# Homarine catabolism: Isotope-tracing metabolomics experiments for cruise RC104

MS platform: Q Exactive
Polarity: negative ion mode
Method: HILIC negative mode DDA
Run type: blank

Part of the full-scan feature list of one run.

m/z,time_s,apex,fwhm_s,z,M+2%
322.9180,1112,1.5e4,13,-,-
142.0398,1112,1.2e4,6,-,-
203.0568,1112,1.1e4,15,-,-
274.9444,1113,1.7e4,45,-,-
228.0883,1113,1.5e4,10,-,-
191.0566,1113,1.4e4,18,-,-
231.9675,1113,1.2e4,11,-,-
200.9530,1113,1.2e4,14,-,-
61.0170,1115,6.7e4,10,-,-
211.9115,1115,3.7e4,18,-,-
273.9247,1115,1.2e4,72,-,-
126.0296,1115,1.1e4,14,-,-
75.0074,1116,6.4e4,160,-,-
152.0454,1116,3.7e4,7,-,-
94.0285,1116,3.6e4,10,-,-
100.0390,1116,3.3e4,62,-,-
94.0033,1116,3.3e4,10,-,-
76.0026,1116,2.1e4,21,-,-
160.9532,1116,1.5e4,49,-,-
269.9017,1116,1.4e4,15,-,-
154.0610,1116,1.4e4,30,-,-
135.0664,1116,1.1e4,7,-,-
72.0077,1116,1.1e4,10,-,-
296.8972,1117,1.4e4,23,-,-
227.0572,1117,1.4e4,33,-,-
356.8936,1119,1.7e4,44,-,-
143.0701,1119,1.1e4,23,-,-
222.9292,1120,4.4e4,333,-,-
61.0192,1120,2.3e4,21,-,-
280.9052,1121,2.4e4,14,-,-
65.9972,1123,4.1e4,10,-,-
199.1694,1123,1.6e4,69,-,-
183.0667,1123,1.5e4,21,-,-
92.9585,1123,1.3e4,38,-,-
203.0929,1123,1.1e4,29,-,-
66.0084,1124,5.7e4,13,-,-
84.0271,1124,1.9e4,29,-,-
191.0566,1124,1.8e4,19,-,-
242.4231,1124,1.5e4,19,-,-
203.9282,1124,1.5e4,44,-,-
212.1240,1124,1.4e4,12,-,-
102.9873,1125,1.8e4,40,-,-
290.9219,1125,1.7e4,57,-,-
144.9743,1126,3.5e4,46,-,-
138.0297,1126,3.4e4,16,-,-
212.0174,1126,3.4e4,33,-,-
121.0281,1126,3.1e4,5,-,-
204.0881,1126,2.2e4,9,-,-
205.0724,1126,2.0e4,26,-,-
135.0663,1126,1.9e4,8,-,-
201.0772,1126,1.9e4,32,-,-
107.0366,1126,1.7e4,24,-,-
174.0775,1126,1.7e4,19,-,-
237.1238,1126,1.5e4,61,-,-
263.9000,1126,1.3e4,13,-,-
85.0393,1126,1.2e4,35,-,-
314.8805,1128,1.6e4,27,-,-
143.9144,1128,1.3e4,17,-,-
160.9532,1128,1.3e4,45,-,-
275.9074,1128,1.0e4,17,-,-
228.0693,1129,2.1e4,72,-,-
115.0289,1129,1.2e4,10,-,-
125.8985,1129,1.1e4,19,-,-
92.9742,1130,1.6e4,19,-,-
211.2788,1131,4.2e4,16,-,-
105.9346,1131,1.8e4,186,-,-
319.8853,1133,1.3e4,5,-,-
254.9124,1135,2.1e4,32,-,-
212.1224,1135,1.8e4,64,-,-
220.9157,1135,1.5e4,13,-,-
200.9529,1135,1.3e4,7,-,-
141.0002,1137,6.2e4,29,-,-
89.0130,1137,1.6e4,8,-,-
149.0345,1137,1.3e4,41,-,-
172.9692,1137,1.2e4,10,-,-
157.0092,1137,1.1e4,31,-,-
158.0713,1137,1.1e4,10,-,-
121.0030,1137,1.0e4,22,-,-
104.0241,1138,2.4e4,20,-,-
108.0383,1138,2.1e4,17,-,-
123.9008,1138,2.1e4,26,-,-
178.0613,1138,2.0e4,8,-,-
156.0556,1138,1.6e4,10,-,-
126.0296,1138,1.5e4,31,-,-
162.0774,1138,1.5e4,19,-,-
61.0071,1138,1.2e4,56,-,-
129.0293,1138,1.2e4,49,-,-
211.7863,1138,1.1e4,31,-,-
180.0769,1138,1.0e4,11,-,-
136.9782,1139,1.4e4,103,-,-
212.0256,1139,1.4e4,24,-,-
293.1755,1139,1.3e4,32,-,-
232.9642,1139,1.2e4,22,-,-
251.4221,1139,1.2e4,24,-,-
210.0776,1139,1.1e4,5,-,-
67.0288,1140,2.3e4,32,-,-
188.0569,1140,1.4e4,18,-,-
112.0503,1140,1.2e4,14,-,-
199.0619,1140,1.1e4,18,-,-
228.9330,1142,1.6e4,36,-,-
284.2673,1142,1.3e4,12,-,-
262.4132,1142,1.2e4,21,-,-
340.9160,1142,1.1e4,8,-,-
121.0282,1143,3.0e4,16,-,-
94.0397,1143,1.5e4,49,-,-
206.1622,1144,1.1e4,50,-,-
125.8991,1144,1.0e4,11,-,-
165.0183,1146,1.2e4,20,-,-
61.0168,1147,6.8e4,15,-,-
242.9215,1147,1.4e4,7,-,-
199.9562,1147,1.3e4,15,-,-
220.9439,1147,1.1e4,29,-,-
115.0055,1147,1.0e4,9,-,-
90.0084,1148,5.1e4,13,-,-
208.9491,1148,3.9e4,38,-,-
84.0190,1148,2.3e4,18,-,-
174.0663,1148,2.2e4,26,-,-
222.9141,1148,1.9e4,62,-,-
122.0711,1148,1.1e4,17,-,-
93.0081,1150,6.0e4,17,-,-
263.9114,1150,2.6e4,59,-,-
108.0383,1150,2.0e4,27,-,-
151.0501,1150,2.0e4,20,-,-
151.0614,1150,1.9e4,35,-,-
274.9216,1150,1.7e4,58,-,-
180.0768,1150,1.7e4,12,-,-
135.0381,1150,1.6e4,23,-,-
118.0033,1150,1.6e4,77,-,-
141.0294,1150,1.3e4,26,-,-
176.0819,1150,1.2e4,43,-,-
168.0404,1150,1.1e4,12,-,-
210.0780,1150,1.1e4,12,-,-
61.0177,1151,7.0e4,8,-,-
134.9847,1151,1.6e4,71,-,-
122.9663,1151,1.2e4,39,-,-
61.1149,1152,7.5e4,26,-,-
180.9571,1152,3.8e4,76,-,-
203.0929,1152,1.6e4,19,-,-
162.0775,1152,1.6e4,17,-,-
159.0302,1152,1.5e4,12,-,-
153.0294,1152,1.5e4,28,-,-
156.0556,1152,1.4e4,10,-,-
84.0270,1152,1.4e4,12,-,-
115.0289,1152,1.1e4,8,-,-
200.9529,1152,1.1e4,17,-,-
103.9976,1152,1.1e4,11,-,-
275.8908,1153,1.5e4,44,-,-
220.9158,1155,1.8e4,10,-,-
267.9022,1155,1.6e4,22,-,-
135.0188,1155,1.5e4,19,-,-
290.9220,1155,1.2e4,23,-,-
212.1237,1156,1.8e4,45,-,-
225.0886,1156,1.7e4,16,-,-
191.0930,1156,1.6e4,41,-,-
143.0351,1156,1.4e4,9,-,-
241.8946,1156,1.2e4,22,-,-
340.9157,1156,1.1e4,13,-,-
161.0822,1158,2.3e4,17,-,-
191.0566,1158,2.0e4,13,-,-
147.0301,1158,2.0e4,13,-,-
76.0026,1158,1.9e4,29,-,-
201.0772,1158,1.9e4,34,-,-
158.0461,1158,1.9e4,27,-,-
107.0367,1158,1.7e4,27,-,-
200.0933,1158,1.6e4,11,-,-
123.7042,1158,1.3e4,75,-,-
172.0506,1158,1.3e4,10,-,-
156.0404,1158,1.0e4,8,-,-
122.0236,1158,1.0e4,13,-,-
96.0441,1159,1.0e4,13,-,-
61.1153,1160,2.1e4,6,-,-
265.9095,1160,1.8e4,42,-,-
176.0456,1160,1.3e4,33,-,-
212.2368,1161,3.1e4,10,-,-
157.0108,1161,1.7e4,27,-,-
227.0572,1161,1.5e4,14,-,-
295.8868,1161,1.1e4,13,-,-
121.0282,1162,3.4e4,18,-,-
250.9218,1162,1.5e4,45,-,-
296.8974,1164,1.4e4,10,-,-
160.9483,1164,1.1e4,14,-,-
211.2788,1165,5.0e4,31,-,-
61.0025,1165,1.4e4,31,-,-
212.0173,1166,3.2e4,54,-,-
348.8805,1166,1.6e4,9,-,-
187.9298,1166,1.5e4,36,-,-
147.0553,1166,1.1e4,15,-,-
254.9124,1168,1.9e4,16,-,-
229.9150,1168,1.6e4,8,-,-
220.9440,1168,1.5e4,10,-,-
131.0351,1169,5.9e4,7,-,-
208.9491,1169,3.7e4,33,-,-
242.4231,1169,1.2e4,18,-,-
158.9552,1170,1.5e4,27,-,-
102.9874,1170,1.5e4,27,-,-
121.0281,1172,2.6e4,5,-,-
220.9158,1172,1.5e4,12,-,-
165.0184,1172,1.3e4,6,-,-
273.9248,1172,1.1e4,18,-,-
124.0584,1172,1.1e4,8,-,-
